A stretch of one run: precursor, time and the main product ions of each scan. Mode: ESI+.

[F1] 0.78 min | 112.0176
97.008 ... 1000;
94.026 ... 940;
100.015 ... 916;
99.011 ... 904;
79.013 ... 892;
97.028 ... 783;
97.954 ... 747;
106.016 ... 663;
88.948 ... 650;
85.064 ... 494

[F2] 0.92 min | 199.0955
199.093 ... 1000;
99.042 ... 333;
155.070 ... 313;
149.018 ... 301;
137.112 ... 285;
125.055 ... 268;
137.025 ... 256;
141.053 ... 256;
169.063 ... 252;
181.086 ... 244

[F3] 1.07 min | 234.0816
234.079 ... 1000;
217.141 ... 485;
135.022 ... 345;
199.097 ... 292;
121.066 ... 275;
161.045 ... 262;
157.086 ... 258;
219.105 ... 253;
95.050 ... 240;
201.089 ... 240

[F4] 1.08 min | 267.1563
267.158 ... 1000;
132.104 ... 522;
109.102 ... 500;
107.090 ... 478;
177.110 ... 420;
207.135 ... 420;
105.046 ... 413;
244.025 ... 406;
163.110 ... 377;
242.994 ... 377

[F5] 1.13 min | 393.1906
233.077 ... 1000;
261.106 ... 667;
183.101 ... 221;
243.223 ... 212;
122.979 ... 209;
283.093 ... 183;
200.090 ... 181;
83.046 ... 178;
295.132 ... 178;
223.092 ... 158

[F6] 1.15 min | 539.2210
337.106 ... 1000;
225.109 ... 462;
149.061 ... 409;
338.106 ... 389;
226.119 ... 271;
377.115 ... 257;
335.073 ... 244;
395.476 ... 234;
235.056 ... 211;
199.099 ... 205

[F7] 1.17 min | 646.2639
149.060 ... 1000;
315.124 ... 618;
337.104 ... 551;
332.146 ... 200;
433.068 ... 164;
411.043 ... 159;
220.933 ... 151;
514.081 ... 151;
150.058 ... 144;
145.046 ... 138

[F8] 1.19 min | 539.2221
337.107 ... 1000;
338.106 ... 413;
225.109 ... 275;
339.107 ... 193;
328.173 ... 189;
338.166 ... 163;
299.037 ... 150;
117.090 ... 133;
344.113 ... 125;
365.134 ... 125

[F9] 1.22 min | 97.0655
97.066 ... 1000;
78.992 ... 500;
89.737 ... 482

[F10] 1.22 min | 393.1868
233.077 ... 1000;
183.099 ... 281;
132.096 ... 205;
231.800 ... 191;
88.972 ... 188;
235.083 ... 183;
181.081 ... 174;
233.131 ... 174;
234.083 ... 171;
167.038 ... 166

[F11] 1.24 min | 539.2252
337.105 ... 1000;
225.110 ... 562;
338.105 ... 424;
367.175 ... 161;
365.139 ... 156;
238.979 ... 152;
239.062 ... 150;
297.136 ... 146;
420.173 ... 138;
295.074 ... 136

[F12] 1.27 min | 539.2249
337.105 ... 1000;
338.107 ... 895;
225.109 ... 600;
339.117 ... 526;
339.219 ... 384;
113.052 ... 379;
337.709 ... 347;
362.997 ... 337;
187.991 ... 326;
454.982 ... 311

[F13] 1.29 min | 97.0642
97.064 ... 1000;
87.005 ... 543

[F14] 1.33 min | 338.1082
338.110 ... 1000;
207.093 ... 156;
179.068 ... 126;
162.081 ... 116;
183.128 ... 116;
213.109 ... 116;
220.098 ... 110;
319.236 ... 108;
280.151 ... 106;
219.055 ... 104

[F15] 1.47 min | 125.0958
125.094 ... 1000;
107.086 ... 358;
103.120 ... 226;
109.072 ... 223;
105.935 ... 181;
107.059 ... 177;
83.083 ... 158;
84.961 ... 139;
105.069 ... 135;
120.108 ... 113

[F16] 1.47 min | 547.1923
337.106 ... 1000;
338.110 ... 219;
365.134 ... 129;
233.078 ... 121;
178.871 ... 43;
207.256 ... 41;
349.217 ... 41;
235.087 ... 38;
194.944 ... 37;
349.934 ... 37

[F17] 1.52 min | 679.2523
365.137 ... 1000;
337.105 ... 638;
366.140 ... 488;
338.108 ... 155;
367.140 ... 117;
365.023 ... 73;
164.076 ... 67;
161.020 ... 65;
304.667 ... 65;
337.140 ... 65

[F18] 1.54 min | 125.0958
125.094 ... 1000;
106.874 ... 555;
84.961 ... 529;
91.055 ... 437;
98.056 ... 319;
107.084 ... 294

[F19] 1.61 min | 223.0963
223.094 ... 1000;
176.104 ... 293;
133.053 ... 260;
183.209 ... 248;
95.047 ... 244;
143.109 ... 240;
182.083 ... 228;
169.084 ... 219;
137.093 ... 215;
203.105 ... 199

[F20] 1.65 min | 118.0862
118.086 ... 1000;
82.871 ... 130

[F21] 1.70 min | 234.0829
234.084 ... 1000;
215.054 ... 712;
101.069 ... 635;
216.126 ... 610;
199.118 ... 593;
141.088 ... 576;
189.108 ... 559;
178.926 ... 551;
145.053 ... 534;
217.110 ... 509

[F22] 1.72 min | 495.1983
337.105 ... 1000;
185.078 ... 201;
338.109 ... 164;
317.120 ... 96;
347.141 ... 78;
334.094 ... 76;
115.043 ... 64;
182.811 ... 62;
210.084 ... 56;
299.113 ... 54

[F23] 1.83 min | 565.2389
251.128 ... 1000;
365.137 ... 622;
337.100 ... 535;
252.132 ... 361;
199.057 ... 326;
358.162 ... 317;
301.131 ... 304;
365.176 ... 278;
196.064 ... 270;
254.046 ... 257

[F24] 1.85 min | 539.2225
337.104 ... 1000;
338.105 ... 224;
225.110 ... 138;
365.137 ... 98;
383.099 ... 78;
136.073 ... 66;
115.113 ... 62;
281.037 ... 60;
206.141 ... 57;
315.119 ... 57

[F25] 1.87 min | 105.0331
105.034 ... 1000;
78.136 ... 38

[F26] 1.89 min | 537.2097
337.106 ... 1000;
338.110 ... 246;
225.109 ... 226;
337.168 ... 82;
365.129 ... 80;
176.116 ... 69;
336.078 ... 68;
261.967 ... 64;
345.165 ... 55;
277.108 ... 53

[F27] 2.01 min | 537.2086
337.105 ... 1000;
338.107 ... 324;
225.107 ... 192;
335.156 ... 83;
223.094 ... 78;
267.124 ... 64;
339.109 ... 61;
407.219 ... 59;
524.951 ... 54;
243.050 ... 54

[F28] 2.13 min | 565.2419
251.126 ... 1000;
337.101 ... 384;
252.129 ... 230;
365.135 ... 177;
271.115 ... 105;
135.881 ... 98;
188.117 ... 95;
290.143 ... 95;
267.169 ... 94;
357.166 ... 92

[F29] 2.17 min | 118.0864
118.085 ... 1000;
118.030 ... 239;
117.376 ... 143;
118.062 ... 68;
118.168 ... 28

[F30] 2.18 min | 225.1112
225.112 ... 1000;
197.188 ... 375;
208.150 ... 375;
151.111 ... 358;
161.136 ... 317;
184.146 ... 309;
102.055 ... 300;
120.088 ... 300;
130.095 ... 300;
165.050 ... 300

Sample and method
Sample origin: Homo sapiens
Mass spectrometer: maXis
Preparation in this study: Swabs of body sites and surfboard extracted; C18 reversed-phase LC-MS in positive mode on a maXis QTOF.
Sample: material: skin swab: Foot; method: C18 reversed phase, positive mode, maXis
Study: Surferbiome Ireland
